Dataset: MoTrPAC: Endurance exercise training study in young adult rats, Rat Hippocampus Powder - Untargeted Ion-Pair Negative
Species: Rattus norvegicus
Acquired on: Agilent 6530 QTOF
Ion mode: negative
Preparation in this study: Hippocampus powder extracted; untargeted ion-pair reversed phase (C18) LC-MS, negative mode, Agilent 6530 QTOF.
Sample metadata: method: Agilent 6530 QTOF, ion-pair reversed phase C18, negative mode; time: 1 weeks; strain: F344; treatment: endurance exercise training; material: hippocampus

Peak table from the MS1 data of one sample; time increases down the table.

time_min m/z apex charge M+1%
15.60 886.193 1.3e3 - -
15.60 390.312 1.2e3 - -
15.60 1141.125 1.1e3 - -
15.62 609.278 4.4e3 1 39
15.62 390.268 4.4e3 - -
15.62 716.236 2.5e3 - -
15.62 801.215 2.0e3 - -
15.62 339.201 2.0e3 - -
15.62 972.868 1.4e3 - -
15.62 407.258 1.4e3 - -
15.62 520.313 1.3e3 - -
15.62 609.349 1.2e3 - -
15.62 1049.841 1.2e3 1 75
15.64 511.305 3.2e3 1 33
15.64 130.944 2.1e3 - -
15.64 873.505 2.0e3 - -
15.64 494.330 1.6e3 - -
15.64 546.291 1.4e3 - -
15.64 812.586 1.2e3 - -
15.64 542.326 1.2e3 - -
15.64 704.399 1.1e3 - -
15.65 1117.542 2.5e3 1 52
15.65 1032.566 2.4e3 1 64
15.67 1142.120 4.8e3 1 39
15.67 605.456 4.5e3 - -
15.67 925.606 3.9e3 1 56
15.67 947.585 3.6e3 1 63
15.67 606.458 3.0e3 - -
15.67 626.306 3.0e3 - -
15.67 629.281 2.8e3 1 38
15.67 711.283 1.6e3 - -
15.67 656.314 1.4e3 - -
15.67 561.355 1.1e3 - -
15.69 364.211 4.1e3 - -
15.69 361.237 4.0e3 - -
15.69 571.337 4.0e3 - -
15.69 572.334 2.0e3 - -
15.69 241.217 1.9e3 - -
15.69 595.321 1.6e3 - -
15.69 526.303 1.5e3 - -
15.69 660.357 1.2e3 - -
15.69 650.365 1.2e3 - -
15.69 826.272 1.1e3 - -
15.69 323.221 1.1e3 - -
15.69 940.522 1.1e3 - -
15.70 567.342 3.9e3 - -
15.70 568.358 3.2e3 - -
15.70 564.368 3.0e3 1 39
15.70 446.213 2.2e3 - -
15.70 433.283 1.7e3 - -
15.70 714.259 1.4e3 - -
15.70 932.530 1.2e3 - -
15.70 946.526 1.2e3 - -
15.72 634.338 3.9e3 - -
15.72 998.169 1.7e3 - -
15.72 739.418 1.1e3 - -
15.74 822.274 1.1e3 - -
15.74 443.241 1.1e3 - -
15.75 480.310 4.0e3 - -
15.75 438.299 1.7e3 - -
15.75 923.527 1.6e3 1 81
15.75 912.489 1.0e3 - -
15.75 736.055 1.0e3 - -
15.77 939.522 1.6e3 - -
15.77 1122.997 1.5e3 - -
15.77 931.524 1.5e3 - -
15.77 626.350 1.3e3 - -
15.77 798.275 1.1e3 1 50
15.79 543.342 4.9e3 - -
15.79 540.366 3.5e3 1 27
15.79 805.441 3.4e3 1 46
15.79 952.404 2.3e3 1 71
15.79 985.000 1.8e3 - -
15.79 982.020 1.5e3 - -
15.79 627.432 1.5e3 - -
15.79 1033.988 1.5e3 - -
15.79 621.336 1.2e3 - -
15.79 929.513 1.2e3 - -
15.79 495.305 1.1e3 - -
15.79 769.427 1.0e3 - -
15.80 925.262 2.7e3 1 29
15.80 1010.239 2.0e3 - -
15.80 955.972 1.4e3 - -
15.80 947.528 1.1e3 - -
15.80 920.548 1.1e3 - -
15.80 713.297 1.1e3 - -
15.80 598.355 1.1e3 - -
15.80 965.531 1.1e3 - -
15.82 755.308 3.5e3 - -
15.82 464.313 3.5e3 - -
15.82 841.289 1.4e3 - -
15.82 628.324 1.2e3 - -
15.82 63.993 1.1e3 - -
15.82 869.563 1.0e3 - -
15.84 415.307 4.5e3 1 38
15.84 465.320 3.0e3 - -
15.84 1095.220 1.6e3 - -
15.84 556.336 1.4e3 - -
15.84 771.439 1.4e3 - -
15.84 905.512 1.2e3 2 79
